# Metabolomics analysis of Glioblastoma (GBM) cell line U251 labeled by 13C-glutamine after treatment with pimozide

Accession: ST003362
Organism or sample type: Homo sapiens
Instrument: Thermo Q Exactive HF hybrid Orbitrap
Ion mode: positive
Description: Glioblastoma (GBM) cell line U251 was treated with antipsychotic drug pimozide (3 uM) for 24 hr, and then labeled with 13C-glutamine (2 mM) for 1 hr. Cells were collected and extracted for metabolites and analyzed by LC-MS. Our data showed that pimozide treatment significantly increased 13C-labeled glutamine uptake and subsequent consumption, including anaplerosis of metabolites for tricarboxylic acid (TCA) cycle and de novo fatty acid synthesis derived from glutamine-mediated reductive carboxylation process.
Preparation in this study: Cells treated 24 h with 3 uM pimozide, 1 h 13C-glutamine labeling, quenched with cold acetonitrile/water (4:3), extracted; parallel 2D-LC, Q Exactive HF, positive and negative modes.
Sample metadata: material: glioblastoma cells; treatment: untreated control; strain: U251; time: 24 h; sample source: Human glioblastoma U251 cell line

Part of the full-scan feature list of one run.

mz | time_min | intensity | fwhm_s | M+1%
277.988 | 7.52 | 3.4e5 | 3 | -
249.998 | 7.53 | 6.6e5 | 3 | -
256.006 | 7.53 | 4.2e5 | 3 | -
164.930 | 7.53 | 2.4e5 | 3 | -
231.988 | 7.53 | 2.3e5 | 3 | -
423.078 | 7.53 | 5.4e5 | 2 | 12
445.060 | 7.53 | 4.6e5 | 2 | 11
253.970 | 7.53 | 4.1e5 | 3 | -
114.066 | 7.53 | 7.2e5 | 12 | -
219.062 | 7.53 | 2.9e5 | 4 | -
359.991 | 7.53 | 1.7e5 | 3 | -
467.042 | 7.53 | 1.6e5 | 2 | -
218.186 | 7.53 | 8.7e5 | 21 | -
185.128 | 7.56 | 7.3e5 | 7 | 21
179.128 | 7.57 | 3.0e5 | 7 | -
369.248 | 7.58 | 5.2e5 | 6 | 20
327.119 | 7.58 | 2.6e5 | 28 | -
355.114 | 7.58 | 1.6e5 | 30 | -
243.157 | 7.58 | 3.6e5 | 5 | -
357.249 | 7.58 | 1.7e5 | 7 | 22
343.114 | 7.59 | 3.0e5 | 31 | -
269.078 | 7.59 | 1.5e5 | 28 | -
345.130 | 7.59 | 6.8e5 | 32 | -
401.154 | 7.59 | 3.0e5 | 31 | -
301.104 | 7.59 | 3.9e5 | 31 | -
176.037 | 7.60 | 1.5e5 | 4 | -
225.052 | 7.62 | 1.8e5 | 27 | -
287.089 | 7.63 | 1.0e6 | 31 | 12
283.094 | 7.63 | 2.8e5 | 29 | -
299.088 | 7.65 | 5.7e5 | 30 | -
357.130 | 7.65 | 3.5e5 | 31 | -
335.073 | 7.65 | 4.6e5 | 3 | 14
652.051 | 7.66 | 4.9e5 | 3 | 22
610.091 | 7.66 | 2.7e5 | 3 | -
190.971 | 7.66 | 1.6e5 | 3 | -
150.979 | 7.66 | 1.6e5 | 3 | -
133.060 | 7.66 | 1.5e5 | 3 | -
674.030 | 7.66 | 1.5e5 | 4 | -
168.989 | 7.66 | 3.3e5 | 3 | -
625.113 | 7.66 | 4.7e5 | 3 | 23
